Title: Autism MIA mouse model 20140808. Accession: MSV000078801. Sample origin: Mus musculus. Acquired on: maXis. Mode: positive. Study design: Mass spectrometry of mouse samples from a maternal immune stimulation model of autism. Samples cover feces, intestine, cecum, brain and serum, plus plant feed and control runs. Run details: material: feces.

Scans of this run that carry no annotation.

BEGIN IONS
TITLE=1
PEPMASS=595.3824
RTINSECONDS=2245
595.384 100
319.224 64
553.273 47
301.140 29
592.422 27
238.103 26
153.059 25
93.073 24
576.565 23
264.269 23
279.231 22
515.058 21
109.105 21
178.130 21
426.838 21
163.078 21
277.229 21
590.789 21
END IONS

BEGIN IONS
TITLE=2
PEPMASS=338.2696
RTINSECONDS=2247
338.265 100
318.304 38
278.250 36
196.117 34
136.117 33
100.109 31
264.105 31
299.225 31
320.246 31
159.110 31
254.291 30
256.267 30
217.142 29
335.134 29
150.063 29
121.102 28
194.154 28
145.029 27
END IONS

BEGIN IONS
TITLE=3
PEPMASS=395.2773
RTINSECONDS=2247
395.279 100
172.108 23
244.970 17
174.988 16
246.216 16
327.281 15
98.983 15
155.011 15
393.327 15
121.100 14
205.078 14
241.150 14
95.083 13
229.189 13
149.021 13
323.794 12
203.138 12
392.259 12
END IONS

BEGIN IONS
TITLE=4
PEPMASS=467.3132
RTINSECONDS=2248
467.313 100
421.274 36
465.372 35
465.486 20
421.264 19
465.317 13
388.115 13
149.100 12
446.352 12
163.154 11
451.346 11
218.124 11
240.271 11
425.807 11
286.166 10
423.310 10
465.123 10
137.057 10
END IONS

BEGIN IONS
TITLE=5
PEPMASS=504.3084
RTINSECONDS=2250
504.313 100
461.256 70
501.354 59
365.313 52
501.347 50
285.148 40
184.078 37
129.986 34
295.348 33
501.279 33
467.316 32
502.355 32
147.120 32
299.057 32
164.009 31
195.003 31
316.186 31
402.869 31
END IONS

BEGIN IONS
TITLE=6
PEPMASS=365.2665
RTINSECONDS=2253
365.267 100
363.212 49
302.900 27
318.205 27
363.242 25
98.977 22
331.250 22
160.972 21
348.185 21
363.276 21
77.873 20
176.214 20
248.879 20
169.032 19
226.955 19
195.100 19
334.265 19
144.080 18
END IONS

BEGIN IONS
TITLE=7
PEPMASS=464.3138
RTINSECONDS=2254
218.162 100
421.277 89
371.190 73
415.251 63
185.137 57
279.259 57
127.072 53
452.253 53
164.085 52
191.107 52
422.256 52
155.036 51
307.189 51
326.189 51
329.256 51
376.229 51
399.266 51
358.832 50
END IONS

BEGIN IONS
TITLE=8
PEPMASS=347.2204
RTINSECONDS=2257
347.218 100
227.108 21
131.083 19
202.142 19
246.794 19
301.092 18
344.366 18
218.210 17
133.071 17
345.252 17
310.252 16
315.062 16
255.109 15
233.076 14
121.102 14
194.969 14
330.118 13
176.158 12
END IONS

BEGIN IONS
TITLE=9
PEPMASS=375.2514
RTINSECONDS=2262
375.248 100
93.077 10
96.922 10
118.050 10
205.067 10
191.142 9
372.746 9
218.192 9
338.820 9
130.084 9
255.713 9
310.378 8
358.153 8
143.088 8
319.240 8
343.226 8
373.195 8
373.232 8
END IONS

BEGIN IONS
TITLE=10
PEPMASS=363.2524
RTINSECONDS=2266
361.259 100
123.126 96
137.130 79
193.036 70
209.116 66
320.245 66
129.063 64
227.159 59
123.864 56
289.239 56
320.218 56
305.171 55
181.082 53
360.253 52
121.076 49
215.175 48
253.071 47
287.274 45
END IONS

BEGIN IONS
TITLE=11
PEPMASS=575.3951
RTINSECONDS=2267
573.468 100
227.170 86
575.391 86
428.301 79
161.141 72
299.149 70
301.182 70
417.267 66
150.104 65
194.966 65
573.379 63
135.056 62
277.868 62
517.331 62
281.119 61
242.176 59
341.174 59
486.424 59
END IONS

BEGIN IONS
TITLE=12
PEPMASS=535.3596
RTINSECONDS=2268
535.353 100
142.025 42
532.368 23
532.554 21
533.329 19
189.114 18
227.134 18
426.226 17
308.315 17
322.136 16
532.847 16
219.157 16
533.285 16
500.359 15
281.289 15
161.131 14
533.375 14
213.155 14
END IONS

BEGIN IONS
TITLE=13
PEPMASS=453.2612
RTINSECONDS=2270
453.260 100
218.150 29
413.262 22
437.278 21
450.327 18
388.262 17
353.249 16
385.195 16
438.214 15
433.250 15
219.157 15
289.222 15
361.235 15
272.200 14
451.319 14
112.112 14
140.122 14
282.104 14
END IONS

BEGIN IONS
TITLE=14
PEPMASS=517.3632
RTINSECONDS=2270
517.370 100
515.343 78
457.318 43
134.106 33
93.068 31
177.091 29
251.104 28
479.311 28
284.262 27
468.210 27
107.009 26
461.326 24
477.246 24
317.201 23
514.381 23
177.128 23
481.364 23
388.327 22
END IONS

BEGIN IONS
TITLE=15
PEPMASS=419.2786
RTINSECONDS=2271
419.274 100
417.306 38
408.307 24
385.210 22
124.048 20
240.931 20
184.073 19
403.272 19
392.401 18
283.107 18
215.866 17
241.138 17
417.247 17
124.088 17
159.979 16
349.269 16
154.074 16
321.226 16
END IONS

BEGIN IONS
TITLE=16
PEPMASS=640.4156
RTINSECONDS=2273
311.296 100
237.221 88
637.493 76
266.248 73
638.590 73
283.265 62
337.223 59
623.396 55
609.327 47
284.263 45
143.842 45
162.058 45
145.065 43
453.793 43
238.269 41
563.297 41
240.142 39
335.949 39
END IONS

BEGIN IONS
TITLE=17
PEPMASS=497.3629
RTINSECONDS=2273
495.299 100
495.343 79
218.151 43
219.160 37
417.474 36
424.291 30
451.276 30
200.080 29
226.260 29
234.145 29
495.392 29
264.830 29
189.127 28
222.054 28
466.474 28
494.357 28
202.116 27
309.157 27
END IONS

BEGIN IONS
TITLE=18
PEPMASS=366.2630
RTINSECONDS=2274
366.265 100
364.278 52
97.102 30
301.174 25
350.369 24
296.130 23
233.213 22
245.115 21
122.063 21
118.863 20
201.116 20
109.106 20
188.073 20
223.166 20
247.053 19
228.127 19
111.040 18
322.224 18
END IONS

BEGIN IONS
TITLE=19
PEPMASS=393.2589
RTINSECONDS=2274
155.011 100
393.255 97
239.234 70
150.031 63
391.244 59
149.020 57
129.074 49
165.166 47
203.211 46
391.319 45
187.155 44
333.791 44
323.178 41
103.013 41
379.304 41
159.125 40
175.159 40
105.069 39
END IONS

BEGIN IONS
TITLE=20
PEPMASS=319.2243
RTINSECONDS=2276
319.224 100
317.158 15
300.185 15
203.098 14
274.171 14
303.283 13
317.193 13
317.119 12
125.095 11
192.130 11
317.239 11
156.958 9
115.053 9
253.124 8
127.035 8
145.154 8
240.166 8
314.987 8
END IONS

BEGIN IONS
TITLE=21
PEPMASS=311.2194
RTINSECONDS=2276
311.217 100
309.130 74
309.174 45
280.236 36
281.242 34
137.081 32
209.193 32
261.150 32
214.076 30
231.140 28
271.033 28
291.271 28
179.099 27
231.177 27
297.181 26
198.094 25
233.225 23
277.189 23
END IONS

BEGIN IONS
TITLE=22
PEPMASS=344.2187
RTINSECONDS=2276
326.266 100
344.218 58
234.237 25
135.118 24
342.243 23
233.228 23
327.272 22
328.263 21
177.165 21
258.323 21
91.066 20
178.169 20
163.151 20
121.096 19
149.138 19
308.259 19
342.270 18
280.259 17
END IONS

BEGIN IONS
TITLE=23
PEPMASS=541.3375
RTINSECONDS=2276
541.332 100
539.267 26
441.332 22
393.243 21
538.395 21
142.096 20
532.096 20
244.167 20
104.105 19
166.816 19
174.084 18
184.070 18
341.303 18
188.111 18
487.326 18
217.112 17
526.347 17
539.396 17
END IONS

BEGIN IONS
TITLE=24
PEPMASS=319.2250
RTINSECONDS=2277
319.225 100
317.224 27
309.234 21
317.178 20
131.086 19
122.008 16
290.224 13
295.067 13
317.155 13
317.336 12
317.265 12
317.165 11
317.120 10
238.788 9
281.189 8
267.295 7
149.121 5
END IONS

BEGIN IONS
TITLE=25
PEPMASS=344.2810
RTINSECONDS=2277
326.267 100
342.214 35
328.285 25
326.306 22
327.269 20
303.235 20
151.144 19
325.241 19
342.777 19
173.118 19
223.163 19
93.068 17
341.222 17
135.113 17
150.048 16
315.846 16
193.163 16
342.336 16
END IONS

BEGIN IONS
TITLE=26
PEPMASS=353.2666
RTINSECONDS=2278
353.266 100
184.069 10
350.243 7
327.256 7
313.300 7
265.180 7
173.149 6
350.176 6
164.108 6
351.260 6
72.933 6
149.136 5
209.116 5
351.188 5
248.989 5
220.885 5
167.910 5
260.801 4
END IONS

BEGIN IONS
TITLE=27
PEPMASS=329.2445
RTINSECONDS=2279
329.243 100
327.261 55
313.237 39
317.173 38
240.275 38
203.110 35
99.078 32
130.104 32
281.250 32
245.200 31
286.109 30
327.236 30
282.315 30
288.128 28
252.983 27
213.173 26
291.238 26
161.136 25
END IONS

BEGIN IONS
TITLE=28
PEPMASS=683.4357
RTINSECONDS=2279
683.441 100
683.429 76
681.421 46
680.400 40
681.482 31
680.444 29
297.179 24
402.279 24
538.517 23
164.009 23
437.233 22
552.444 22
545.450 21
329.198 20
667.477 20
255.094 20
494.338 20
540.507 20
END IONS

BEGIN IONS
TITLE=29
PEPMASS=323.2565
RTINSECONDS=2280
323.255 100
321.237 54
268.173 40
109.105 35
289.218 34
321.185 32
234.107 31
137.076 30
283.247 29
289.151 26
225.140 25
164.107 25
265.241 25
282.110 25
285.278 25
105.072 24
135.109 24
173.102 24
END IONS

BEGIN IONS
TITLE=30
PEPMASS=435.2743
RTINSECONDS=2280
433.230 100
433.279 88
218.151 43
432.327 28
229.204 28
432.518 27
433.343 27
281.126 27
348.199 25
348.174 25
365.298 24
431.815 24
391.240 23
159.103 22
350.199 22
432.385 22
378.226 22
134.122 22
END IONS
